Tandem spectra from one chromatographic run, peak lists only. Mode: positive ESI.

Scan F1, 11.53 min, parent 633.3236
**small (0-20%)** 546.399,514.371,513.372,475.331,465.255,407.249,385.291,329.028,195.002
**large (20-100%)** 633.322

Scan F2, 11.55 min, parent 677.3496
**small (0-20%)** 421.215,369.912,113.021,96.976,80.895
**large (20-100%)** 558.398,557.400,429.314

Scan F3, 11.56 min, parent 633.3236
**small (0-20%)** 513.375,504.936,503.362,475.336,465.251,385.290,195.002,167.023,155.017
**large (20-100%)** 633.322

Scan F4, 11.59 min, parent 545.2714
**small (0-20%)** 465.315,425.322
**large (20-100%)** 545.270

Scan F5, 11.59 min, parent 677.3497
**small (0-20%)** 665.117,557.397,509.511,497.484,429.314,371.211,323.084,107.962,83.073
**large (20-100%)** 677.348

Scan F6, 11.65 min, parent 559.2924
**large (20-100%)** 559.291

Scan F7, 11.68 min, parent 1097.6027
**small (0-20%)** 387.178,386.178,385.177,371.160
**large (20-100%)** 561.297,560.294,559.290

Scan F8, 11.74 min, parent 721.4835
**small (0-20%)** 495.285,473.336,467.256,397.269,309.238,285.240,211.203
**large (20-100%)** 721.473,493.273,469.274

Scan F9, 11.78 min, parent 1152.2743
**small (0-20%)** 597.665,428.210,387.174,386.179,283.297,198.974,197.823
**large (20-100%)** 1152.276,427.205,385.181

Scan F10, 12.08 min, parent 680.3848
**small (0-20%)** 524.287,485.269,484.264,413.183,236.106
**large (20-100%)** 680.383,483.261

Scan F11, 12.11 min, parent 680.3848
**small (0-20%)** 524.284,484.263,413.182,236.106
**large (20-100%)** 680.382,483.260

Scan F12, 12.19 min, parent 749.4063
**small (0-20%)** 629.445,548.606,444.494,443.326,387.177,386.181,385.176,323.084,257.792
**large (20-100%)** 749.404

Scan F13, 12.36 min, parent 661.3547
**small (0-20%)** 593.380,541.401,489.353,479.270,467.371,405.220,399.307,279.063,193.092
**large (20-100%)** 661.353

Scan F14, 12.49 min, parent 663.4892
**small (0-20%)** 645.472,576.458,551.323,439.204,435.281,147.129,128.031
**large (20-100%)** 663.483,495.262,421.264

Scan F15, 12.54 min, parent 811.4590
**small (0-20%)** 585.437,375.247,362.764,329.026,301.209,273.178,270.984
**large (20-100%)** 811.458,583.249,555.217

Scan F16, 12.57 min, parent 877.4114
**small (0-20%)** 629.237,347.192,321.179
**large (20-100%)** 877.410,603.217,601.202,575.186,329.026,319.163,270.985

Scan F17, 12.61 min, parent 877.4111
**small (0-20%)** 629.229,347.195,321.178
**large (20-100%)** 877.409,603.217,601.200,575.187,329.026,319.162,270.984

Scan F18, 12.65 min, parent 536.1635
**small (0-20%)** 415.034,359.026,344.974,281.049,239.094,223.062,149.044,91.057
**large (20-100%)** 299.060,167.054

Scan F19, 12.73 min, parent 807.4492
**small (0-20%)** 579.211,555.208,422.036,370.326,303.745,218.021,155.953,141.126,65.041
**large (20-100%)** 807.440

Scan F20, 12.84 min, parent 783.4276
**small (0-20%)** 556.221,329.024,273.178,270.984
**large (20-100%)** 783.423,555.217

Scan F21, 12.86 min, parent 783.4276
**small (0-20%)** 329.026,288.996,273.178,270.984
**large (20-100%)** 783.425,556.221,555.218

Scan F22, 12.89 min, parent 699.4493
**small (0-20%)** 698.483
**large (20-100%)** 699.447

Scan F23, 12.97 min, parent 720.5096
**small (0-20%)** 607.388,397.154
**large (20-100%)** 537.310,467.232

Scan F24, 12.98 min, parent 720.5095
**small (0-20%)** 607.387,397.152
**large (20-100%)** 537.309,467.232

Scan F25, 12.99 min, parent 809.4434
**small (0-20%)** 582.237,556.221,329.026,299.194,288.994,273.178,270.984
**large (20-100%)** 809.440,581.233,555.218

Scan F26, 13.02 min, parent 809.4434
**small (0-20%)** 582.237,556.220,329.027,299.194,288.992,273.178,270.984
**large (20-100%)** 809.440,581.233,555.217

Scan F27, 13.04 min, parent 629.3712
**large (20-100%)** 629.369

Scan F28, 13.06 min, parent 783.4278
**small (0-20%)** 557.218,453.280,329.026,288.995,273.179,270.985
**large (20-100%)** 783.425,556.221,555.218

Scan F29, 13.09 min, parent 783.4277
**small (0-20%)** 557.219,329.026,288.994,273.179,270.985
**large (20-100%)** 783.426,556.221,555.218

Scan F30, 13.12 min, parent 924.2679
**small (0-20%)** 303.018,281.051,225.042,223.062,167.054,91.057
**large (20-100%)** 359.026,355.068,299.060,285.008

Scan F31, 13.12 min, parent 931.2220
**small (0-20%)** 709.395,658.480,574.661,434.011,372.916,318.053,236.196,214.072,209.915
**large (20-100%)** 931.221

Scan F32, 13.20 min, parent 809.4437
**small (0-20%)** 445.762,329.024,299.193,273.176,270.985,225.785,116.005
**large (20-100%)** 809.440,581.233,555.217

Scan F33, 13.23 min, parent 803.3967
**small (0-20%)** 577.585,364.695,329.027,293.147,273.179,270.985,159.852
**large (20-100%)** 803.394,575.186,555.218

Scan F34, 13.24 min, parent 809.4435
**small (0-20%)** 794.754,567.501,329.025,299.193,288.995,273.180,270.983
**large (20-100%)** 809.440,581.233,555.217

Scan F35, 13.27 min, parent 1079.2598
**small (0-20%)** 835.091,405.422,381.260,320.807,251.032,139.871,122.111,119.849,80.102
**large (20-100%)** 1079.255

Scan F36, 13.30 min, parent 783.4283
**small (0-20%)** 556.221,329.026,273.179,270.985
**large (20-100%)** 783.425,555.218

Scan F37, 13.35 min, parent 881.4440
**small (0-20%)** 606.233,604.224,329.026,323.194,321.178,288.996
**large (20-100%)** 881.441,605.234,603.218,270.985

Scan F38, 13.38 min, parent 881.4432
**small (0-20%)** 329.026,323.194,321.178,288.994
**large (20-100%)** 881.440,606.236,605.233,604.221,603.218,270.985

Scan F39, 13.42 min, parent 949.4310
**small (0-20%)** 855.544,574.134,345.019,323.193,321.179,270.985,130.154
**large (20-100%)** 881.440,605.233,603.217

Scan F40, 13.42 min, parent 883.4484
**small (0-20%)** 603.215,329.026,323.194,272.982,270.983
**large (20-100%)** 883.444,607.233,606.237,605.220,604.219

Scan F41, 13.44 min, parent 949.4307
**small (0-20%)** 670.828,545.837,345.020,329.027,323.195,270.986,148.925
**large (20-100%)** 881.440,605.233,603.216

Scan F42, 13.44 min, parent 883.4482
**small (0-20%)** 603.221,323.193,321.176,272.980,270.985
**large (20-100%)** 883.443,607.235,606.236,605.220,604.220

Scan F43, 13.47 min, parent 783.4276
**small (0-20%)** 556.218,329.027,273.178,270.984,230.992,198.974
**large (20-100%)** 783.425,555.218

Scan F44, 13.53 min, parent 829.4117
**small (0-20%)** 601.202,556.216,531.358,329.026,319.163,273.180,270.985
**large (20-100%)** 829.410,555.218

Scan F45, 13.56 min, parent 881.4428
**small (0-20%)** 606.237,604.222,579.218,329.027,323.193,321.177
**large (20-100%)** 881.440,605.232,603.217,270.984

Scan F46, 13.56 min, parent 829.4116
**small (0-20%)** 601.201,556.221,329.025,319.163,273.179,270.984,198.973
**large (20-100%)** 829.409,555.217

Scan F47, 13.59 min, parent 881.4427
**small (0-20%)** 604.220,579.213,329.027,323.193,321.178,288.995
**large (20-100%)** 881.441,605.233,603.217,270.985

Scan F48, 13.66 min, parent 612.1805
**small (0-20%)** 167.054
**large (20-100%)** 357.066,356.068,355.068,301.057,299.060,287.005,285.008,239.094,91.057

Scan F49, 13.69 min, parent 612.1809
**small (0-20%)** 167.055
**large (20-100%)** 357.066,356.069,355.068,301.058,299.060,287.006,285.008,239.094,91.057

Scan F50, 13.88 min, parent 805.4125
**small (0-20%)** 429.128,329.026,295.163,273.179,270.984,149.989,128.992
**large (20-100%)** 805.409,577.203,555.218

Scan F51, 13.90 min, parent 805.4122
**small (0-20%)** 526.818,475.265,329.026,295.163,288.997,273.179
**large (20-100%)** 805.409,577.201,555.217,270.984

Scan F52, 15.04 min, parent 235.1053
**small (0-20%)** 217.121,217.084,189.126,189.090,179.106,175.111,175.074,111.053
**large (20-100%)** 235.104,151.038

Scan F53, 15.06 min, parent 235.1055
**small (0-20%)** 217.121,217.084,193.083,189.126,189.089,175.111,175.074,111.053
**large (20-100%)** 235.104,151.038

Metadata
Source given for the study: environmental samples
Acquired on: LTQ Orbitrap Elite
This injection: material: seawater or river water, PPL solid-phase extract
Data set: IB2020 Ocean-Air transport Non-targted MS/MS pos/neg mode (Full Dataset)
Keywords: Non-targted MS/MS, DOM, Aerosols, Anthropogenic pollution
